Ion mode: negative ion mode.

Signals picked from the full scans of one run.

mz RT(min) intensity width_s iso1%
682.530 15.80 2.3e1 4 -
697.494 15.81 6.1e1 5 -
117.926 15.81 5.9e1 59 -
485.279 15.81 5.2e1 7 -
452.331 15.81 2.6e1 11 -
803.560 15.81 2.6e1 4 -
812.398 15.82 2.9e1 6 -
1030.544 15.82 2.5e1 5 -
468.334 15.82 2.4e1 5 -
496.102 15.83 5.9e1 5 -
219.847 15.83 4.9e1 3 -
168.837 15.83 3.8e1 14 -
132.869 15.83 3.0e1 4 -
712.347 15.83 1.7e1 3 -
972.475 15.83 1.3e1 5 -
670.508 15.84 4.6e1 5 60
817.614 15.84 4.4e1 4 69
495.105 15.84 4.3e1 11 -
902.668 15.84 4.2e1 16 -
918.671 15.84 3.3e1 7 -
953.642 15.84 2.3e1 5 -
381.280 15.84 2.1e1 6 -
994.594 15.84 1.4e1 4 -
811.389 15.85 3.8e1 8 -
789.547 15.85 3.1e1 3 -
628.457 15.85 2.6e1 4 -
884.475 15.85 1.8e1 4 -
172.831 15.85 4.8e1 11 -
773.431 15.85 3.9e1 9 -
702.517 15.85 3.4e1 4 -
101.930 15.85 3.2e1 14 -
932.689 15.85 2.6e1 3 -
829.619 15.85 2.0e1 4 -
118.927 15.85 1.8e1 5 -
846.372 15.86 2.2e1 11 -
601.550 15.86 1.3e1 3 -
493.366 15.87 2.8e1 4 -
701.512 15.88 6.0e1 9 -
860.615 15.88 4.6e1 5 -
667.508 15.88 3.7e1 8 -
543.446 15.88 2.3e1 4 -
825.605 15.88 2.1e1 6 -
710.541 15.88 2.0e1 3 -
627.443 15.89 4.7e1 4 -
293.175 15.89 4.1e1 5 -
325.181 15.89 2.7e1 9 -
687.481 15.89 2.5e1 7 -
653.530 15.89 1.9e1 3 -
744.360 15.89 1.8e1 4 -
495.335 15.90 4.7e1 6 -
972.502 15.90 2.8e1 7 -
925.230 15.90 2.4e1 5 -
958.501 15.90 2.3e1 7 -
843.590 15.90 2.1e1 4 -
913.644 15.90 1.9e1 4 -
208.820 15.90 1.2e1 5 -
847.621 15.91 5.8e1 7 -
466.339 15.91 3.2e1 8 -
125.872 15.91 2.2e1 5 -
135.897 15.91 1.5e1 5 -
734.506 15.91 1.4e1 4 -
833.626 15.91 4.2e1 10 -
555.420 15.91 3.7e1 6 -
485.289 15.92 5.1e1 6 -
711.509 15.92 4.3e1 3 -
234.821 15.92 2.9e1 9 -
777.588 15.92 1.6e1 3 -
844.374 15.93 3.8e1 8 -
592.182 15.93 3.2e1 5 -
816.349 15.93 1.8e1 5 -
580.199 15.93 1.5e1 4 -
774.420 15.94 3.2e1 4 -
325.185 15.94 3.0e1 3 -
114.937 15.94 1.9e1 7 -
127.872 15.94 1.8e1 4 -
782.378 15.95 5.3e1 3 -
741.487 15.95 3.2e1 5 -
527.444 15.96 3.6e1 4 -
127.869 15.96 1.8e1 6 -
170.831 15.96 4.9e1 5 -
1012.527 15.96 2.8e1 9 -
482.332 15.96 2.7e1 6 -
900.658 15.96 2.4e1 5 -
780.375 15.97 5.8e1 5 -
136.893 15.97 5.5e1 7 -
132.870 15.97 3.7e1 9 -
349.235 15.97 2.6e1 5 -
709.544 15.97 2.4e1 4 -
559.459 15.97 2.4e1 4 -
970.467 15.97 2.2e1 4 -
1010.538 15.97 1.9e1 6 -
772.420 15.98 5.7e1 9 -
113.926 15.98 2.8e1 14 -
872.647 15.98 2.1e1 6 -
155.864 15.98 1.8e1 3 -
144.920 15.99 2.5e1 2 -
744.375 15.99 2.4e1 4 -
963.646 15.99 1.8e1 7 -
170.835 16.00 4.8e1 13 -
496.099 16.00 3.1e1 7 -
606.198 16.00 1.8e1 8 -
485.281 16.01 5.7e1 9 -
803.564 16.01 2.9e1 3 -
714.177 16.01 2.2e1 4 -
609.508 16.01 1.7e1 4 -
125.924 16.02 2.1e1 2 -
844.362 16.02 4.6e1 5 -
825.594 16.02 2.4e1 3 -
900.643 16.02 2.1e1 4 -
125.876 16.02 2.0e1 9 -
816.358 16.02 1.9e1 3 -
686.517 16.03 6.2e1 17 39
711.531 16.03 5.8e1 3 -
670.508 16.03 4.8e1 6 -
682.525 16.03 2.1e1 3 -
891.654 16.03 1.9e1 4 -
125.871 16.03 1.7e1 4 -
914.644 16.03 1.2e1 4 -
698.507 16.04 5.7e1 4 -
407.270 16.04 3.3e1 6 -
774.406 16.04 3.3e1 7 -
861.628 16.04 2.6e1 8 -
848.608 16.04 2.0e1 4 -
689.503 16.04 1.6e1 4 -
765.579 16.04 1.6e1 8 -
525.379 16.04 1.5e1 4 -
840.376 16.04 1.2e1 6 -
700.510 16.05 4.1e1 8 -
521.333 16.05 3.7e1 5 -
1030.542 16.05 3.6e1 7 -
794.402 16.05 2.5e1 5 -
779.422 16.05 2.3e1 8 -
608.209 16.05 1.7e1 5 -
873.649 16.06 4.0e1 13 -
325.187 16.06 3.6e1 5 -
845.364 16.06 3.3e1 10 -
671.512 16.06 3.2e1 9 -
466.338 16.06 2.9e1 9 -
829.599 16.06 1.9e1 5 -
920.668 16.06 1.7e1 5 -
200.857 16.07 4.4e1 25 -
468.322 16.07 5.9e1 5 -
424.381 16.07 5.7e1 5 -
494.110 16.07 5.0e1 4 -
949.641 16.07 1.8e1 4 -
889.654 16.08 5.8e1 21 -
742.471 16.08 2.0e1 8 -
496.089 16.08 1.9e1 3 -
712.517 16.09 4.1e1 4 -
671.538 16.09 3.4e1 6 -
153.870 16.09 3.4e1 37 -
543.434 16.09 2.9e1 3 -
913.653 16.09 2.6e1 9 -
837.411 16.09 2.4e1 5 -
234.816 16.09 2.3e1 12 -
777.418 16.09 2.1e1 3 -
993.602 16.10 1.9e1 7 -
708.533 16.10 1.7e1 4 -
833.625 16.11 5.3e1 21 -
1012.530 16.11 3.0e1 3 -
234.824 16.11 2.6e1 7 -
496.102 16.11 2.1e1 7 -
889.660 16.12 6.3e1 12 45
787.589 16.12 3.1e1 6 -
883.651 16.12 2.9e1 5 -
826.602 16.12 1.8e1 6 -
737.443 16.12 1.8e1 4 -
433.340 16.12 1.7e1 4 -
812.380 16.13 6.2e1 12 -
973.495 16.13 2.2e1 5 -
201.798 16.13 2.2e1 5 -
812.362 16.13 5.1e1 5 -
860.638 16.13 4.0e1 8 -
482.336 16.13 3.2e1 5 -
930.662 16.13 2.7e1 4 -
773.589 16.13 1.9e1 5 -
241.792 16.13 1.7e1 4 -
741.443 16.14 4.7e1 3 -
773.394 16.14 4.4e1 7 -
847.364 16.14 3.5e1 5 -
176.836 16.14 2.2e1 5 -
844.351 16.15 6.3e1 6 -
627.441 16.15 5.4e1 11 -
406.266 16.15 5.0e1 4 -
691.545 16.16 2.8e1 12 -
919.679 16.16 2.6e1 5 -
1030.552 16.16 2.5e1 5 -
935.671 16.16 2.2e1 5 -
937.634 16.16 2.0e1 4 -
134.866 16.17 5.7e1 10 -
1028.550 16.17 3.5e1 9 -
725.543 16.17 3.2e1 5 -
763.559 16.17 1.8e1 5 -
521.338 16.17 1.4e1 3 -
784.428 16.18 2.6e1 4 -
168.834 16.18 1.9e1 4 -
125.872 16.18 1.7e1 6 -
629.452 16.18 1.6e1 6 -
136.891 16.18 6.2e1 12 -
872.666 16.18 3.4e1 6 -
